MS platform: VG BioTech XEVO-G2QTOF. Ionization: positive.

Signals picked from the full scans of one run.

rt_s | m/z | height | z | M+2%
395 | 139.987 | 1.6e2 | - | -
395 | 619.305 | 1.5e2 | - | -
395 | 127.039 | 1.2e2 | - | -
395 | 154.988 | 1.4e2 | - | -
396 | 602.294 | 1.7e2 | - | -
396 | 602.272 | 2.4e2 | - | -
396 | 332.583 | 1.9e2 | - | -
397 | 316.107 | 4.4e2 | 2 | -
397 | 325.090 | 4.1e2 | - | -
397 | 1036.361 | 3.0e2 | - | -
397 | 475.175 | 2.4e2 | - | -
397 | 667.146 | 2.1e2 | - | -
397 | 513.215 | 1.1e2 | - | -
398 | 924.430 | 3.7e2 | 1 | -
398 | 130.049 | 2.3e2 | - | -
398 | 925.458 | 2.2e2 | - | -
398 | 924.463 | 1.9e2 | - | -
398 | 1106.321 | 1.1e2 | - | -
400 | 837.427 | 3.6e2 | - | -
400 | 324.601 | 1.3e2 | - | -
400 | 449.240 | 1.2e2 | - | -
400 | 502.284 | 4.8e2 | - | -
400 | 539.188 | 1.3e2 | - | -
400 | 588.384 | 1.3e2 | - | -
402 | 192.138 | 4.6e2 | - | -
402 | 295.231 | 1.6e2 | - | -
403 | 493.198 | 4.7e2 | - | -
403 | 182.984 | 1.2e2 | - | -
403 | 182.962 | 1.3e2 | - | -
403 | 651.317 | 3.2e2 | - | -
403 | 468.250 | 2.9e2 | - | -
403 | 267.194 | 1.4e2 | - | -
403 | 253.182 | 1.3e2 | - | -
403 | 167.140 | 1.1e2 | - | -
404 | 545.221 | 1.3e2 | - | -
404 | 102.034 | 1.8e2 | - | -
404 | 648.216 | 2.7e2 | - | -
405 | 199.165 | 1.6e2 | - | -
405 | 147.933 | 1.2e2 | - | -
405 | 541.221 | 4.5e2 | - | -
405 | 139.988 | 2.4e2 | - | -
405 | 111.521 | 1.9e2 | - | -
405 | 586.293 | 1.7e2 | - | -
405 | 251.140 | 1.6e2 | - | -
405 | 540.224 | 1.4e2 | - | -
405 | 586.259 | 1.4e2 | - | -
405 | 1018.460 | 1.2e2 | - | -
405 | 523.211 | 2.4e2 | - | -
405 | 142.122 | 2.1e2 | - | -
405 | 113.017 | 2.1e2 | - | -
405 | 183.137 | 1.4e2 | - | -
406 | 580.183 | 2.2e2 | - | -
406 | 579.189 | 3.2e2 | - | -
406 | 922.442 | 2.6e2 | - | -
406 | 223.167 | 1.1e2 | - | -
406 | 495.194 | 3.2e2 | - | -
406 | 602.275 | 1.1e2 | - | -
407 | 541.232 | 3.9e2 | - | -
407 | 648.209 | 3.7e2 | - | -
407 | 528.203 | 2.1e2 | - | -
407 | 142.125 | 1.8e2 | - | -
407 | 182.987 | 1.7e2 | - | -
407 | 171.994 | 1.4e2 | - | -
407 | 324.093 | 1.3e2 | - | -
407 | 149.930 | 1.3e2 | - | -
407 | 579.178 | 2.9e2 | - | -
407 | 541.219 | 3.4e2 | - | -
407 | 90.505 | 1.9e2 | - | -
407 | 529.196 | 1.5e2 | - | -
407 | 249.183 | 1.5e2 | - | -
407 | 587.288 | 1.4e2 | - | -
407 | 163.038 | 2.6e2 | - | -
407 | 184.989 | 1.5e2 | - | -
407 | 224.165 | 1.3e2 | - | -
408 | 924.440 | 1.9e2 | - | -
408 | 293.209 | 1.7e2 | - | -
408 | 130.966 | 2.4e2 | - | -
408 | 674.376 | 2.4e2 | - | -
408 | 923.401 | 1.8e2 | - | -
408 | 128.949 | 1.3e2 | - | -
408 | 102.033 | 1.3e2 | - | -
408 | 923.431 | 3.7e2 | - | -
408 | 199.166 | 1.5e2 | - | -
408 | 557.259 | 1.1e2 | - | -
409 | 251.144 | 1.2e2 | - | -
409 | 441.296 | 1.1e2 | - | -
409 | 112.519 | 1.5e2 | - | -
409 | 195.990 | 1.9e2 | - | -
410 | 109.100 | 1.5e2 | - | -
410 | 155.106 | 2.7e2 | - | -
410 | 607.158 | 2.4e2 | - | -
410 | 148.061 | 2.3e2 | - | -
410 | 131.533 | 1.2e2 | - | -
410 | 541.210 | 1.2e2 | - | -
410 | 922.411 | 3.3e2 | - | -
410 | 111.519 | 3.1e2 | - | -
410 | 558.235 | 1.8e2 | - | -
410 | 924.425 | 1.6e2 | - | -
410 | 528.184 | 1.2e2 | - | -
410 | 188.953 | 1.2e2 | - | -
